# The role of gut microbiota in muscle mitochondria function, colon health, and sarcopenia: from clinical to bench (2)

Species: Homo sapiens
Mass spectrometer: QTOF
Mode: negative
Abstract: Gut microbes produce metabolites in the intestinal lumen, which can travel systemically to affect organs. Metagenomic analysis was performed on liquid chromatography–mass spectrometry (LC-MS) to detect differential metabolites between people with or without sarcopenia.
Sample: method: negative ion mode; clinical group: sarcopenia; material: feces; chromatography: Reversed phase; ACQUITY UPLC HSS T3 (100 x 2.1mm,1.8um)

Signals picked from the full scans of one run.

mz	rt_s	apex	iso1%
515.240	321	6.9e3	26
673.342	321	1.7e3	-
445.189	322	5.1e3	21
173.118	323	6.7e3	10
465.284	324	2.0e3	28
475.232	325	1.7e3	23
209.949	327	3.2e3	-
251.128	328	3.1e3	16
285.113	329	1.5e3	-
875.305	330	1.5e4	40
522.126	330	3.0e3	18
535.115	330	2.9e3	26
437.150	331	3.0e5	19
500.145	331	9.2e4	18
551.141	331	3.1e3	23
305.187	331	2.3e3	21
301.065	333	3.4e4	11
143.025	333	2.4e4	7
345.055	333	1.3e4	16
259.018	333	7.4e3	13
215.028	333	5.5e3	9
505.895	333	4.4e3	18
691.115	333	3.5e3	32
408.050	333	3.4e3	19
430.031	333	1.8e3	-
170.997	338	3.0e3	-
345.227	338	1.5e3	-
515.228	339	1.5e4	26
518.202	339	8.8e3	24
491.183	339	8.6e3	20
451.128	339	4.1e3	28
553.195	339	2.2e3	33
287.086	340	4.6e4	11
331.075	340	1.6e4	15
493.913	340	4.5e3	-
403.269	340	2.6e3	25
520.217	340	5.5e3	28
641.317	343	1.5e3	45
287.086	344	5.4e4	12
204.100	344	2.1e4	11
331.075	344	1.6e4	14
491.916	344	6.6e3	14
495.911	344	1.9e3	26
416.052	345	2.2e3	19
227.129	346	1.6e3	-
242.176	347	4.8e3	13
421.977	350	2.1e3	29
360.109	351	5.7e4	12
297.113	351	4.1e4	15
333.090	351	1.8e4	17
61.989	351	7.3e3	-
411.105	351	5.2e3	15
457.953	351	2.6e3	19
301.071	351	1.5e3	-
255.822	356	4.9e3	-
609.327	357	2.1e3	43
463.305	357	1.5e3	-
451.128	358	1.5e4	19
301.201	359	7.6e3	15
229.145	363	1.0e5	7
251.126	363	2.8e3	13
354.009	363	2.0e3	17
211.133	363	3.2e3	15
185.118	364	2.1e3	14
438.095	365	1.6e3	25
187.134	365	6.1e3	14
465.248	366	2.4e4	18
421.258	366	3.7e3	30
528.243	366	2.5e3	28
257.082	367	3.7e3	15
161.036	370	1.5e4	8
331.248	371	4.3e3	20
243.899	373	1.7e3	-
225.926	374	1.7e3	-
249.015	374	1.5e3	-
209.949	375	4.5e3	16
419.138	376	2.4e3	37
519.121	378	5.6e3	20
179.086	378	3.4e3	14
187.064	378	2.3e3	-
583.992	378	2.0e3	24
157.053	378	1.8e3	-
421.155	378	6.1e5	23
843.317	378	3.5e5	51
484.150	378	1.4e5	17
335.131	378	4.7e3	19
865.296	378	2.9e3	47
127.007	378	2.7e3	-
521.079	378	2.1e3	35
506.131	380	4.6e3	-
535.146	380	4.5e3	24
485.326	383	1.5e3	34
79.958	385	5.4e3	-
375.184	387	1.7e3	-
209.949	391	6.2e3	-
243.899	393	1.5e3	-
143.108	393	1.8e3	-
433.117	395	2.1e3	24
392.171	395	2.0e3	29
321.206	397	1.5e3	-
435.134	398	3.0e5	19
391.143	398	1.7e4	18
871.273	398	1.6e4	41
457.115	398	1.0e4	19
157.054	398	8.4e3	7
498.129	398	4.0e3	25
535.057	398	2.8e3	-
533.100	398	2.4e3	28
363.137	398	2.4e3	20
597.971	398	2.1e3	23
413.125	398	1.7e3	29
536.072	398	1.6e3	-
134.895	398	4.0e3	11
893.254	398	2.3e3	47
595.973	398	1.7e3	28
451.269	399	4.0e3	26
514.264	399	1.6e3	31
239.059	401	6.9e3	17
223.028	401	5.7e3	21
255.160	401	2.1e3	-
219.845	403	4.7e3	-
257.819	403	4.2e3	-
201.149	404	6.8e3	13
375.183	404	2.2e3	20
255.822	405	4.1e3	-
199.133	406	2.2e3	-
221.843	407	2.8e3	-
329.232	411	1.6e3	-
209.949	412	8.6e3	14
225.926	413	1.9e3	-
335.186	414	2.0e3	-
146.966	414	1.5e3	-
435.133	415	3.1e3	-
448.305	417	1.7e3	-
217.003	419	4.0e3	-
257.175	422	3.6e3	16
391.284	424	1.6e3	-
595.349	428	2.9e4	25
658.344	428	1.3e4	30
593.333	428	1.1e4	25
631.324	428	5.2e3	32
656.327	428	2.4e3	35
153.868	429	1.6e3	-
61.989	429	5.3e3	-
512.143	429	3.7e3	20
293.175	430	1.6e3	24
267.123	432	3.2e3	17
389.269	433	1.4e4	20
157.123	434	2.0e3	-
215.165	437	7.0e3	-
225.926	437	1.9e3	-
359.189	437	4.4e3	19
213.149	441	1.8e3	20
482.286	444	1.8e3	38
209.949	445	9.1e3	-
219.977	445	2.9e3	-
391.285	447	3.5e3	-
457.331	448	2.4e3	28
391.285	453	6.4e3	21
424.246	453	2.6e3	-
437.240	455	2.3e3	21
239.128	456	1.6e3	-
424.246	458	7.6e3	-
389.269	459	5.0e4	17
779.544	459	4.9e3	46
425.247	459	4.0e3	22
449.289	459	2.6e3	25
157.123	461	4.3e3	-
473.217	463	4.9e3	22
449.172	463	1.6e3	29
313.238	464	3.2e3	19
436.336	464	2.2e3	-
387.253	467	1.9e4	20
423.230	467	1.8e3	18
243.899	471	6.2e3	-
171.139	472	2.7e3	12
245.895	473	2.1e3	-
229.181	473	4.5e3	-
271.091	478	1.0e5	10
415.005	478	4.8e3	24
475.921	478	3.7e3	18
400.057	478	3.6e3	18
653.148	478	1.5e3	38
315.080	478	2.8e4	13
134.895	478	2.3e4	9
438.262	479	3.3e4	15
496.990	479	1.5e3	-
209.949	485	7.6e3	14
523.238	488	1.9e3	23
438.262	489	9.8e4	15
877.529	489	5.5e3	36
538.186	489	3.4e3	29
241.216	489	2.5e3	17
523.308	492	1.6e3	39
197.906	492	1.5e3	-
209.949	494	8.1e3	12
243.899	494	7.2e3	-
245.895	494	2.5e3	-
391.285	497	4.3e4	18
427.261	497	1.3e4	21
783.576	497	3.9e3	55
454.280	497	2.4e3	27
422.266	498	1.6e3	21
389.268	500	2.9e3	25
436.337	501	1.5e5	38
499.332	501	7.6e4	38
536.261	501	2.3e4	45
873.679	501	2.2e4	-
874.683	501	2.0e4	35
550.328	501	2.8e3	48
472.312	501	3.2e3	44
521.312	501	2.3e3	-
135.895	501	2.0e3	-
185.154	505	2.3e3	-
422.267	508	1.4e4	20
452.277	509	7.9e3	19
243.196	512	2.6e3	22
209.948	512	5.3e3	17
243.899	513	6.9e3	-
245.895	514	2.2e3	-
514.337	520	1.7e3	27
452.278	521	1.3e5	15
905.562	521	1.5e4	33
552.202	521	7.6e3	28
255.232	521	3.0e3	15
311.222	522	2.4e3	20
537.254	522	1.8e3	-
118.919	523	3.7e3	-
271.227	526	1.7e3	-
347.258	527	1.9e3	33
239.067	529	1.8e3	-
209.949	530	4.3e3	-
295.227	533	3.7e3	17
146.966	535	1.5e3	-
478.292	539	3.9e3	23
199.170	539	1.7e3	-
436.282	541	2.7e4	16
536.207	541	2.0e3	34
271.227	542	1.7e3	-
466.293	544	1.5e3	32
269.212	544	2.3e3	20
375.290	548	2.4e3	24
209.948	552	1.9e3	-
466.293	554	1.6e3	29
297.243	555	2.6e3	18
375.290	556	1.8e4	19
751.585	556	1.6e3	47
116.929	558	5.8e4	-
117.929	558	5.0e3	-
243.899	560	2.8e3	-
199.170	574	2.4e3	-
205.159	575	2.1e3	20
295.227	579	3.9e3	20
114.934	584	2.1e3	-
375.290	585	1.6e4	19
751.586	585	1.2e4	45
475.214	585	9.5e3	28
411.266	585	5.1e3	25
435.310	585	3.9e3	27
61.989	585	3.0e3	-
403.280	585	1.9e3	26
347.279	589	1.9e3	-
299.258	591	3.4e4	15
335.235	591	3.5e3	22
409.250	595	2.2e3	22
373.274	596	1.3e4	20
747.554	596	1.6e3	59
213.186	599	5.2e3	12
265.147	603	1.6e3	-
333.219	605	1.5e3	-
297.243	606	2.1e4	17
507.312	614	1.5e3	36
389.245	624	4.9e3	23
413.290	624	3.8e3	19
277.216	630	5.9e3	19
227.201	631	1.8e3	-
271.227	634	5.8e3	16
61.989	634	2.7e3	-
283.263	635	3.8e3	-
982.987	638	1.7e3	-
234.819	657	2.0e3	-
241.216	657	1.5e3	-
115.921	662	9.8e3	-
161.914	662	7.2e3	-
134.895	662	1.3e5	-
136.891	662	3.4e4	7
135.895	662	8.9e3	-
132.900	662	3.3e3	-
279.232	662	2.5e3	21
158.939	663	3.0e4	9
99.926	663	1.3e4	-
379.157	663	2.4e3	-
114.949	663	2.3e3	-
378.917	694	2.4e3	-
255.232	695	1.6e3	-
132.900	702	1.5e3	-
134.894	703	4.4e4	8
281.247	703	2.5e3	-
362.939	710	4.8e3	-
498.914	711	2.6e3	-
68.996	714	9.2e3	-
154.973	717	6.5e3	-
1033.988	719	4.1e5	19
112.986	719	1.2e5	-
248.960	719	8.5e3	-
384.934	720	2.2e3	-
113.989	721	1.8e3	-
1035.990	721	6.5e3	-
393.892	722	1.5e3	-
158.939	724	2.2e4	9
146.966	724	2.6e3	-
118.927	724	1.9e3	-
114.949	724	1.7e3	-
116.928	725	1.1e5	-
99.926	725	1.3e4	11
117.929	725	7.6e3	-
114.934	725	2.9e3	-
61.989	725	2.3e3	-
143.991	725	2.9e3	-
194.988	725	2.2e3	-
493.292	726	1.5e3	34
141.017	726	1.2e5	3
417.321	726	2.9e4	17
59.015	726	1.7e4	-
305.022	726	1.3e4	-
387.025	726	1.1e4	-
223.020	726	7.4e3	-
469.028	726	4.9e3	-
402.998	726	2.0e3	-
281.247	727	2.1e3	24
118.919	727	4.2e4	-
102.924	727	1.8e3	-
299.005	728	3.6e3	11
393.276	728	3.3e3	-
283.028	728	2.7e3	-
201.025	728	2.5e4	13
343.036	729	9.3e3	30
501.024	729	1.7e3	38
359.014	729	1.7e4	16
378.983	729	4.3e3	21
517.002	729	3.9e3	24
456.994	729	3.0e3	16
614.982	730	2.4e3	20
217.003	730	1.7e5	4
374.992	730	6.5e4	7
532.980	730	1.6e4	11
173.013	730	7.8e3	5
392.964	730	6.4e3	14
690.968	730	4.6e3	16
550.953	730	2.8e3	20
234.975	731	1.6e4	6
410.936	731	2.8e3	15
220.995	731	2.0e3	-
980.013	735	2.2e3	-
219.977	737	3.0e3	-
192.958	740	2.8e3	-
134.894	741	4.2e3	13
153.868	741	3.0e3	-
255.821	741	2.6e3	-
257.819	741	2.5e3	-
155.865	742	2.1e3	-
164.837	742	4.6e3	-
197.808	743	4.2e4	-
195.811	743	3.5e4	-
199.805	743	1.7e4	-
160.842	743	1.7e4	-
162.839	743	1.5e4	-
116.929	743	1.2e5	-
99.926	743	1.8e4	9
117.929	743	9.8e3	-
114.934	743	3.5e3	-
201.802	743	2.4e3	-
118.927	744	2.2e3	-
209.949	745	3.2e3	16
243.899	745	2.6e3	-
225.926	745	2.0e3	-
197.903	745	1.6e3	-
222.952	745	1.5e3	-
217.003	748	3.0e3	-
257.819	748	2.0e3	-
219.978	749	2.0e3	-
221.851	754	2.9e3	-
219.852	756	3.5e3	-
141.868	757	2.3e3	-
254.856	762	1.9e3	-
330.842	763	1.7e3	-
292.895	764	2.4e3	-
96.961	765	8.4e5	-
81.954	765	1.7e3	-
79.958	765	3.5e4	-
98.957	765	2.3e4	-
216.909	765	3.8e3	-
194.928	766	6.5e3	-
232.874	766	3.0e3	-
97.960	766	3.5e3	-
254.949	766	1.9e3	-
247.839	769	4.5e3	13
210.900	772	2.1e3	-
167.882	777	1.9e3	-
